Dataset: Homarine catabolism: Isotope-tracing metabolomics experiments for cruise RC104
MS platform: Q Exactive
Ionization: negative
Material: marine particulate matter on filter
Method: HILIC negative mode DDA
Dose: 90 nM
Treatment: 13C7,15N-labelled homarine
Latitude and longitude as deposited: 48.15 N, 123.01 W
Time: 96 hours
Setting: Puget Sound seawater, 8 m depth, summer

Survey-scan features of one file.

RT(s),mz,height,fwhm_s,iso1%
1250,262.9117,1.9e4,12,-
1251,138.0185,1.9e4,36,-
1254,98.9655,1.1e5,201,-
1254,61.0050,1.4e4,10,-
1255,274.9215,1.6e4,17,-
1255,293.1755,1.5e4,22,-
1256,211.9112,4.9e4,17,-
1256,225.0886,1.7e4,12,-
1257,212.0162,4.3e4,9,-
1257,185.0824,2.9e4,33,-
1257,176.0820,2.0e4,22,-
1257,318.8860,1.6e4,22,-
1257,170.0462,1.5e4,20,-
1259,61.0168,8.8e4,9,-
1259,212.1312,4.5e4,17,-
1259,61.0363,2.4e4,34,-
1259,76.9967,1.9e4,27,-
1259,212.0253,1.9e4,99,-
1259,288.9576,1.7e4,84,-
1260,212.2361,3.1e4,31,-
1260,212.1227,1.8e4,35,-
1260,112.9979,1.3e4,10,-
1262,61.1149,9.8e4,10,-
1262,212.8741,5.5e4,16,-
1262,148.1120,4.8e4,45,-
1262,220.9440,1.8e4,61,-
1263,94.0033,5.7e4,10,-
1263,211.2792,5.6e4,17,-
1263,61.9980,2.9e4,33,-
1263,107.0366,2.8e4,25,-
1263,96.0441,1.4e4,57,-
1264,164.0455,6.6e4,14,-
1264,137.0457,5.0e4,13,-
1264,76.9867,4.6e4,13,-
1264,212.0175,4.1e4,10,-
1264,119.0350,2.5e4,11,-
1264,256.2359,2.4e4,42,-
1264,109.0030,2.3e4,36,-
1264,71.0125,2.3e4,54,-
1264,196.0621,1.7e4,9,-
1265,159.0665,1.1e5,19,13
1265,248.9649,2.5e4,49,-
1265,219.0881,1.9e4,13,-
1265,326.8748,1.8e4,19,-
1265,185.0460,1.6e4,26,-
1265,98.9477,1.4e4,15,-
1267,146.0964,2.1e4,137,-
1267,255.0996,1.9e4,9,-
1267,156.0404,1.8e4,70,-
1267,72.9917,1.7e4,9,-
1267,167.0564,1.5e4,11,-
1267,123.6991,1.4e4,29,-
1268,61.0361,3.8e4,10,-
1268,148.0617,1.7e4,29,-
1268,206.1622,1.5e4,9,-
1269,271.9003,1.9e4,15,-
1269,78.9577,1.6e4,14,-
1269,262.4132,1.6e4,43,-
1269,215.0820,1.5e4,31,-
1271,256.9463,4.2e4,331,-
1272,61.1150,9.5e4,10,-
1272,121.0282,3.6e4,36,-
1272,61.0255,2.3e4,74,-
1272,116.9582,1.8e4,15,-
1272,212.1227,1.5e4,40,-
1273,123.0380,1.9e4,49,-
1273,340.9161,1.5e4,14,-
1273,123.7221,1.4e4,26,-
1273,92.0128,1.4e4,11,-
1273,103.0136,1.3e4,11,-
1274,253.9239,1.8e4,40,-
1274,230.9542,1.7e4,17,-
1275,157.0107,2.0e4,25,-
1275,254.9124,2.0e4,15,-
1275,152.9538,1.3e4,9,-
1277,199.0729,1.4e4,11,-
1278,251.4223,1.8e4,16,-
1278,255.0996,1.7e4,18,-
1279,212.0182,3.3e4,28,-
1280,158.0072,9.4e4,92,-
1280,61.1150,9.0e4,9,-
1280,61.0363,2.4e4,6,-
1280,225.0886,2.0e4,55,-
1280,61.0033,1.6e4,37,-
1280,124.0391,1.5e4,75,-
1280,181.0722,1.3e4,22,-
1282,168.9601,1.7e4,62,-
1282,226.0727,1.3e4,17,-
1283,72.9918,1.6e4,14,-
1285,109.0758,3.3e4,168,-
1285,93.0274,2.1e4,41,-
1285,126.0184,1.8e4,34,-
1285,189.0409,1.5e4,23,-
1285,274.9444,1.4e4,7,-
1286,156.9073,2.6e4,25,-
1286,288.9576,2.0e4,32,-
1286,76.9966,1.6e4,19,-
1286,195.9467,1.4e4,14,-
1287,227.0571,1.8e4,16,-
1287,274.9217,1.6e4,27,-
1288,243.0994,2.1e4,20,-
1288,167.0452,1.5e4,12,-
1288,262.9012,1.5e4,22,-
1288,322.9180,1.3e4,8,-
1290,61.0166,1.1e5,9,-
1290,262.9120,2.2e4,12,-
1290,180.0405,1.8e4,17,-
1290,122.0234,1.7e4,43,-
1290,121.0031,1.6e4,8,-
1290,92.0129,1.6e4,16,-
1290,196.0621,1.5e4,20,-
1290,134.0460,1.4e4,12,-
1291,61.1149,7.8e4,7,-
1291,211.2793,3.7e4,8,-
1291,200.0569,2.1e4,51,-
1291,194.0562,1.4e4,10,-
1291,92.9585,1.3e4,52,-
1292,61.0170,6.3e4,8,-
1292,137.0708,2.3e4,41,-
1292,176.0568,2.1e4,38,-
1292,112.0027,2.0e4,10,-
1292,255.9226,1.7e4,27,-
1292,136.9483,1.4e4,7,-
1293,214.0809,1.1e5,15,-
1293,356.8935,1.5e4,14,-
1295,194.9692,1.6e4,13,-
1295,164.0567,1.4e4,17,-
1296,203.9282,1.9e4,20,-
1296,215.9930,1.9e4,81,-
1296,254.9124,1.4e4,18,-
1298,171.1381,1.9e4,130,-
1298,326.8751,1.8e4,9,-
1299,136.9782,1.4e4,64,-
1300,121.0281,3.5e4,13,-
1300,61.0012,3.2e4,13,-
1301,61.0173,5.5e4,10,-
1301,181.0721,1.7e4,19,-
1301,119.0431,1.3e4,10,-
1301,152.0818,1.3e4,28,-
1302,94.0033,6.0e4,9,-
1302,166.9513,2.1e4,21,-
1302,262.9013,1.7e4,19,-
1302,139.0613,1.7e4,73,-
1302,220.9158,1.6e4,18,-
1302,151.0695,1.6e4,24,-
1302,251.9205,1.6e4,5,-
1302,102.0183,1.5e4,13,-
1302,241.0838,1.3e4,12,-
1304,61.1150,8.0e4,6,-
1304,230.9541,2.1e4,7,-
1304,82.0478,2.0e4,20,-
1304,296.8974,1.7e4,24,-
1304,136.0140,1.6e4,51,-
1304,112.9979,1.5e4,12,-
1304,153.0658,1.4e4,61,-
1305,143.0351,1.9e4,51,-
1305,106.0478,1.9e4,61,-
1305,211.0618,1.5e4,19,-
1305,220.9440,1.4e4,40,-
1306,61.0166,7.2e4,10,-
1306,61.0140,1.8e4,27,-
1308,214.0793,1.0e5,27,-
1308,189.0409,1.6e4,20,-
1308,194.9691,1.4e4,14,-
1310,157.0107,2.0e4,10,-
1310,92.9660,1.6e4,50,-
1312,232.9237,1.3e4,18,-
1313,165.0407,2.0e4,56,-
1313,215.0820,1.9e4,59,-
1313,192.0770,1.5e4,27,-
1314,274.9445,1.8e4,48,-
1314,134.9847,1.8e4,64,-
1314,114.0547,1.4e4,49,-
1315,61.0022,2.3e4,55,-
1315,258.9438,2.0e4,28,-
1315,254.9125,1.7e4,16,-
1316,116.9582,2.1e4,35,-
1316,180.0405,2.0e4,27,-
1316,262.4132,1.9e4,27,-
1318,211.2791,3.3e4,18,-
1318,121.0281,3.2e4,14,-
1318,181.0721,1.5e4,46,-
1318,61.0032,1.5e4,31,-
1318,250.9626,1.4e4,13,-
1318,245.9132,1.4e4,22,-
1319,272.9239,4.4e4,175,-
1319,157.0105,1.6e4,8,-
1319,92.9742,1.4e4,40,-
1322,61.0166,8.6e4,17,-
1322,166.0612,6.6e4,62,-
1322,84.0271,4.9e4,8,-
1322,126.0296,4.0e4,13,-
1322,79.0288,3.0e4,9,-
1322,124.0139,1.9e4,8,-
1322,229.0838,1.9e4,43,-
1322,114.9850,1.6e4,59,-
1322,243.0995,1.5e4,7,-
1322,80.0241,1.5e4,7,-
1322,196.0620,1.3e4,29,-
1322,124.0585,1.3e4,27,-
